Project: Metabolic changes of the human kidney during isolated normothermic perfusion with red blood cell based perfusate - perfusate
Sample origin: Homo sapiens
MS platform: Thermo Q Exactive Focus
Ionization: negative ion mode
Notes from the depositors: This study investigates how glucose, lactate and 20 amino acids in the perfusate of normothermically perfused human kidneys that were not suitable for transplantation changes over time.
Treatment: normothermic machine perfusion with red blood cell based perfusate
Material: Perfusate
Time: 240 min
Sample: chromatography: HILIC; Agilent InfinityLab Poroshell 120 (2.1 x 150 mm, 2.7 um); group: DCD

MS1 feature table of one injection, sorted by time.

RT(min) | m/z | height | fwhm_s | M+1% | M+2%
1.48 | 454.052 | 1.2e5 | 3 | - | -
1.48 | 375.220 | 1.2e5 | 3 | - | -
1.48 | 381.173 | 1.1e5 | 2 | - | -
1.48 | 521.083 | 1.0e5 | 5 | 52 | -
1.48 | 146.025 | 1.0e5 | 51 | - | -
1.48 | 567.535 | 9.7e4 | 2 | - | -
1.48 | 357.174 | 8.8e4 | 3 | - | -
1.48 | 357.937 | 8.8e4 | 4 | - | -
1.48 | 191.046 | 8.7e4 | 8 | - | -
1.48 | 397.368 | 8.5e4 | 2 | - | -
1.48 | 507.030 | 8.3e4 | 4 | 42 | -
1.48 | 431.033 | 8.3e4 | 4 | - | -
1.48 | 383.189 | 8.1e4 | 3 | - | -
1.48 | 317.000 | 8.1e4 | 4 | - | -
1.48 | 197.030 | 7.7e4 | 4 | - | -
1.48 | 150.009 | 7.4e4 | 8 | - | -
1.48 | 523.331 | 6.8e4 | 2 | - | -
1.48 | 367.247 | 6.8e4 | 2 | - | -
1.48 | 317.225 | 6.8e4 | 3 | - | -
1.48 | 137.072 | 6.5e4 | 73 | - | -
1.48 | 267.054 | 6.4e4 | 14 | - | -
1.48 | 305.175 | 6.1e4 | 2 | - | -
1.48 | 136.040 | 4.8e4 | 2 | - | -
1.48 | 439.379 | 4.6e4 | 6 | - | -
1.48 | 340.997 | 4.3e4 | 4 | - | -
1.48 | 163.840 | 3.6e4 | 12 | - | -
1.48 | 245.895 | 2.7e5 | 2 | - | -
1.48 | 537.489 | 2.3e5 | 2 | 40 | -
1.48 | 151.040 | 2.2e5 | 14 | - | -
1.48 | 337.236 | 2.0e5 | 3 | - | -
1.48 | 511.474 | 1.6e5 | 2 | - | -
1.48 | 216.880 | 1.5e5 | 3 | - | -
1.48 | 242.038 | 1.3e5 | 5 | - | -
1.48 | 433.012 | 1.1e5 | 4 | - | -
1.48 | 279.614 | 9.7e4 | 2 | - | -
1.48 | 391.073 | 7.9e4 | 4 | - | -
1.48 | 317.037 | 7.6e4 | 3 | - | -
1.48 | 131.061 | 7.5e4 | 4 | - | -
1.48 | 171.831 | 7.4e4 | 62 | - | -
1.48 | 178.880 | 7.1e4 | 16 | - | -
1.48 | 362.006 | 5.9e4 | 5 | - | -
1.48 | 147.056 | 4.5e4 | 16 | - | -
1.49 | 317.054 | 2.6e5 | 3 | - | -
1.49 | 144.045 | 2.6e5 | 10 | - | -
1.49 | 380.032 | 1.8e5 | 3 | - | -
1.49 | 375.024 | 1.7e5 | 5 | - | -
1.49 | 187.097 | 1.2e5 | 3 | - | -
1.49 | 365.267 | 1.2e5 | 5 | - | -
1.49 | 239.202 | 9.0e4 | 2 | - | -
1.49 | 169.050 | 7.1e4 | 9 | - | -
1.49 | 441.395 | 6.1e4 | 2 | - | -
1.49 | 160.914 | 5.1e4 | 18 | - | -
1.49 | 188.986 | 4.8e4 | 18 | - | -
1.49 | 536.627 | 2.0e5 | 2 | - | -
1.49 | 420.419 | 1.9e5 | 2 | - | -
1.49 | 309.172 | 1.6e5 | 5 | - | -
1.49 | 377.003 | 1.6e5 | 3 | - | -
1.49 | 538.643 | 1.5e5 | 2 | - | -
1.49 | 349.352 | 1.4e5 | 2 | - | -
1.49 | 145.051 | 1.3e5 | 2 | - | -
1.49 | 335.367 | 1.1e5 | 1 | - | -
1.49 | 370.061 | 1.1e5 | 16 | - | -
1.49 | 226.181 | 1.1e5 | 4 | - | -
1.49 | 509.605 | 9.4e4 | 1 | - | -
1.49 | 195.139 | 7.2e4 | 5 | - | -
1.49 | 270.399 | 6.4e4 | 1 | - | -
1.49 | 435.347 | 5.8e4 | 4 | - | -
1.49 | 439.999 | 5.7e4 | 4 | - | -
1.49 | 226.987 | 5.2e4 | 1 | - | -
1.49 | 282.994 | 4.9e4 | 4 | - | -
1.49 | 214.047 | 4.9e4 | 10 | - | -
1.50 | 201.149 | 2.6e5 | 2 | - | -
1.50 | 299.259 | 2.5e5 | 2 | - | -
1.50 | 445.332 | 2.5e5 | 2 | 37 | -
1.50 | 248.080 | 2.4e5 | 2 | - | -
1.50 | 238.343 | 2.3e5 | 2 | - | -
1.50 | 226.007 | 2.2e5 | 4 | - | -
1.50 | 213.186 | 2.1e5 | 2 | - | -
1.50 | 447.348 | 2.1e5 | 2 | - | -
1.50 | 508.743 | 2.1e5 | 1 | - | -
1.50 | 537.416 | 1.9e5 | 2 | 39 | -
1.50 | 199.134 | 1.9e5 | 2 | - | -
1.50 | 302.985 | 1.9e5 | 2 | - | -
1.50 | 169.123 | 1.9e5 | 2 | - | -
1.50 | 465.359 | 1.8e5 | 2 | - | -
1.50 | 313.238 | 1.7e5 | 2 | - | -
1.50 | 221.154 | 1.5e5 | 2 | - | -
1.50 | 449.364 | 1.5e5 | 2 | - | -
1.50 | 495.406 | 1.4e5 | 2 | - | -
1.50 | 236.106 | 1.4e5 | 2 | - | -
1.50 | 493.390 | 1.3e5 | 2 | - | -
1.50 | 183.139 | 1.3e5 | 2 | - | -
1.50 | 425.364 | 1.3e5 | 3 | - | -
1.50 | 222.315 | 1.2e5 | 2 | - | -
1.50 | 237.149 | 1.2e5 | 2 | - | -
1.50 | 463.343 | 1.2e5 | 1 | - | -
1.50 | 575.468 | 1.1e5 | 2 | - | -
1.50 | 295.227 | 1.1e5 | 1 | - | -
1.50 | 169.087 | 1.1e5 | 13 | - | -
1.50 | 591.462 | 1.1e5 | 1 | - | -
